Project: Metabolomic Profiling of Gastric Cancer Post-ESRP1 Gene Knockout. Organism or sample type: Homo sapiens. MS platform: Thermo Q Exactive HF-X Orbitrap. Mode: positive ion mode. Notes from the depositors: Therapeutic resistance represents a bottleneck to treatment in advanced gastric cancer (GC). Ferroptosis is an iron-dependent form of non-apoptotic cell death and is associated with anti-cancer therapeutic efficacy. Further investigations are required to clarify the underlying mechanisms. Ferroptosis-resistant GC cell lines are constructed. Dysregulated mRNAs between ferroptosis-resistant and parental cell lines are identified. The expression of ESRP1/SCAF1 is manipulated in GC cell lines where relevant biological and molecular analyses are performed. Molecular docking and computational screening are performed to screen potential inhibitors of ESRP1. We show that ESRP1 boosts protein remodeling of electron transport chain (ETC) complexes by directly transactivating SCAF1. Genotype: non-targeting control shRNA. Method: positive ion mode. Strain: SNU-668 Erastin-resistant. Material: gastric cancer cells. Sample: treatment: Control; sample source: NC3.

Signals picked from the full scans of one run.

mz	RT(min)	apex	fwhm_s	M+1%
436.9557	7.54	2.9e6	4	-
401.2588	7.54	2.6e6	3	-
343.0330	7.54	2.4e6	5	-
349.2400	7.54	1.8e6	3	-
236.9259	7.55	1.4e7	4	25
280.9785	7.55	1.4e7	5	-
294.9861	7.55	1.4e7	5	-
172.1331	7.55	7.3e6	11	-
186.0275	7.55	6.9e6	6	-
202.6595	7.55	6.3e6	10	-
281.9797	7.55	5.0e6	5	-
277.9523	7.55	4.7e6	4	-
224.9593	7.55	4.7e6	4	-
441.3071	7.55	4.7e6	4	-
126.9989	7.55	4.3e6	6	-
218.0790	7.55	4.0e6	6	-
119.0112	7.55	3.6e6	5	-
415.2926	7.55	3.3e6	3	-
145.0093	7.55	3.2e6	5	-
254.9365	7.55	3.2e6	3	-
248.0198	7.55	3.1e6	5	-
460.3389	7.55	3.0e6	4	-
337.0419	7.55	3.0e6	3	-
288.0150	7.55	2.9e6	4	-
358.2350	7.55	2.7e6	3	-
342.8743	7.55	2.7e6	3	-
266.7044	7.55	2.7e6	6	-
220.0760	7.55	2.5e6	5	-
203.1696	7.55	2.5e6	5	-
383.9008	7.55	2.4e6	2	-
262.9681	7.55	2.4e6	4	-
496.2015	7.55	2.1e6	3	-
221.0958	7.56	1.3e7	6	-
234.9288	7.56	1.1e7	5	-
261.9476	7.56	1.1e7	5	23
145.0009	7.56	9.9e6	6	-
402.9312	7.56	9.1e6	5	39
144.0042	7.56	8.9e6	5	-
268.9837	7.56	7.9e6	5	-
170.0628	7.56	6.7e6	5	-
205.9284	7.56	5.8e6	5	-
272.9906	7.56	4.9e6	3	-
377.9185	7.56	4.4e6	5	-
444.1760	7.56	3.9e6	4	-
202.0404	7.56	3.6e6	4	-
300.9776	7.56	3.3e6	4	-
305.0149	7.56	3.2e6	5	-
281.9987	7.56	3.2e6	4	-
207.6699	7.56	3.2e6	7	-
273.9669	7.56	3.2e6	4	-
357.9112	7.56	2.6e6	2	-
289.0110	7.56	2.6e6	4	-
235.0942	7.56	2.5e6	4	-
275.9640	7.56	2.2e6	3	-
75.0328	7.56	2.1e6	3	-
430.8857	7.56	2.1e6	2	-
446.9844	7.56	1.9e6	5	-
360.8847	7.56	1.7e6	3	-
398.9369	7.57	7.6e6	5	-
186.0357	7.57	7.4e6	5	-
440.9933	7.57	7.4e6	4	48
119.9877	7.57	7.4e6	5	-
436.9992	7.57	6.5e6	4	-
222.9622	7.57	5.5e6	4	-
163.0349	7.57	5.3e6	6	-
324.0457	7.57	4.8e6	4	-
275.9552	7.57	4.3e6	4	-
399.9382	7.57	4.1e6	4	-
221.0714	7.57	3.8e6	4	-
333.0479	7.57	3.4e6	4	-
137.0214	7.57	2.8e6	3	-
279.9495	7.57	2.7e6	4	-
199.0481	7.57	2.7e6	4	-
238.1051	7.57	2.4e6	3	-
183.0799	7.57	2.0e6	5	-
400.9342	7.57	1.3e7	4	-
417.9683	7.57	1.3e7	5	-
205.0583	7.57	1.2e7	6	-
239.1255	7.57	1.1e7	5	-
438.9963	7.57	9.9e6	5	-
318.0111	7.57	8.6e6	4	-
203.9311	7.57	8.0e6	4	-
269.9800	7.57	7.9e6	4	-
238.9231	7.57	6.5e6	5	-
418.9695	7.57	6.3e6	4	-
197.0788	7.57	6.0e6	5	-
423.9597	7.57	5.8e6	4	-
200.0430	7.57	5.6e6	5	-
246.0224	7.57	5.5e6	5	-
226.9915	7.57	5.2e6	4	-
254.9608	7.57	5.0e6	4	-
295.9873	7.57	4.8e6	4	-
241.1227	7.57	4.5e6	6	-
359.9081	7.57	4.5e6	5	-
302.0065	7.57	3.7e6	4	-
235.9297	7.57	3.7e6	3	-
199.0758	7.57	2.9e6	3	-
240.9725	7.57	2.4e6	3	-
338.8804	7.57	2.4e6	2	-
219.0743	7.58	8.1e6	6	-
274.9877	7.58	6.5e6	5	-
181.0653	7.58	6.4e6	6	-
176.0322	7.58	4.7e6	6	-
350.9062	7.58	3.9e6	5	-
223.9389	7.58	3.9e6	4	-
223.0947	7.58	3.7e6	4	-
370.9389	7.58	3.7e6	4	-
340.8774	7.58	3.3e6	4	-
163.0114	7.58	3.0e6	4	-
118.9914	7.58	2.8e6	2	-
95.0473	7.59	1.3e7	2	-
94.0420	7.59	8.1e6	3	-
204.0615	7.59	6.9e6	6	-
369.9369	7.59	5.1e6	4	-
161.0410	7.59	4.5e6	5	-
367.9397	7.59	4.1e6	5	-
173.1410	7.59	4.1e6	6	-
193.1478	7.59	3.4e6	10	-
401.9994	7.59	3.0e6	5	-
222.0981	7.59	2.2e6	5	-
71.0296	7.60	9.0e6	9	-
201.1596	7.60	4.8e6	8	-
194.6529	7.60	4.5e6	13	-
172.9343	7.60	3.8e6	6	-
388.9678	7.60	3.5e6	5	-
429.9941	7.60	3.1e6	4	-
371.9342	7.60	2.9e6	5	-
350.2532	7.60	1.4e7	12	-
92.0530	7.60	1.3e7	9	-
213.9599	7.60	1.2e7	4	-
301.0361	7.60	9.2e6	3	-
233.9677	7.60	8.3e6	6	-
221.1595	7.60	8.0e6	9	-
141.0562	7.60	7.9e6	7	-
157.0708	7.60	7.0e6	5	-
225.1444	7.60	6.8e6	7	-
217.1156	7.60	6.3e6	8	-
232.9911	7.60	6.2e6	4	-
351.9710	7.60	5.9e6	6	-
215.9575	7.60	5.8e6	4	-
282.0056	7.60	5.6e6	4	-
219.1438	7.60	5.6e6	8	-
297.0427	7.60	4.9e6	4	-
349.9737	7.60	4.5e6	6	-
115.0115	7.60	4.4e6	12	-
244.1753	7.60	4.2e6	9	-
234.9885	7.60	4.0e6	5	-
320.0672	7.60	3.8e6	8	-
252.9985	7.60	2.9e6	9	-
186.1157	7.60	2.8e6	10	-
206.1135	7.60	2.3e6	6	-
91.0145	7.60	2.2e6	9	-
173.0669	7.61	9.4e6	6	-
181.0819	7.61	9.1e6	11	-
232.1209	7.61	7.9e6	8	-
179.0538	7.61	7.9e6	6	-
207.1075	7.61	7.6e6	6	-
139.0281	7.61	7.3e6	9	-
249.1542	7.61	6.8e6	6	-
182.1024	7.61	6.2e6	6	-
158.0661	7.61	5.9e6	9	-
251.0013	7.61	5.1e6	12	-
165.0507	7.61	5.1e6	9	-
114.5585	7.61	4.9e6	8	-
194.0591	7.61	4.5e6	10	-
422.9271	7.61	3.6e6	6	-
184.0984	7.62	1.1e7	6	-
92.5415	7.62	8.8e6	6	-
97.0012	7.62	8.5e6	6	-
415.9227	7.62	8.3e6	4	-
160.5506	7.62	7.8e6	6	-
113.0762	7.62	7.1e6	8	-
117.0398	7.62	6.5e6	7	-
348.2375	7.62	6.2e6	13	-
176.0892	7.62	6.2e6	6	-
228.0563	7.62	6.2e6	5	-
416.9235	7.62	6.0e6	3	-
130.5220	7.62	5.5e6	7	-
130.0405	7.62	5.3e6	6	-
163.0997	7.62	5.2e6	7	-
209.0254	7.62	5.1e6	5	-
403.8962	7.62	4.6e6	5	-
433.9572	7.62	4.5e6	3	-
186.0610	7.62	4.2e6	8	-
184.0817	7.62	4.2e6	4	-
405.8938	7.62	4.0e6	7	-
89.5453	7.62	3.7e6	7	-
105.0613	7.62	3.6e6	8	-
148.0508	7.62	3.2e6	9	-
92.0443	7.62	2.8e6	6	-
387.9972	7.62	2.7e6	3	-
299.9451	7.63	1.4e7	5	30
99.0294	7.63	1.1e7	7	-
91.0451	7.63	1.1e7	8	-
84.0380	7.63	9.5e6	6	-
101.0450	7.63	9.5e6	6	-
413.9250	7.63	9.0e6	4	-
329.0047	7.63	8.7e6	3	-
310.9749	7.63	8.0e6	3	-
187.0813	7.63	7.3e6	7	-
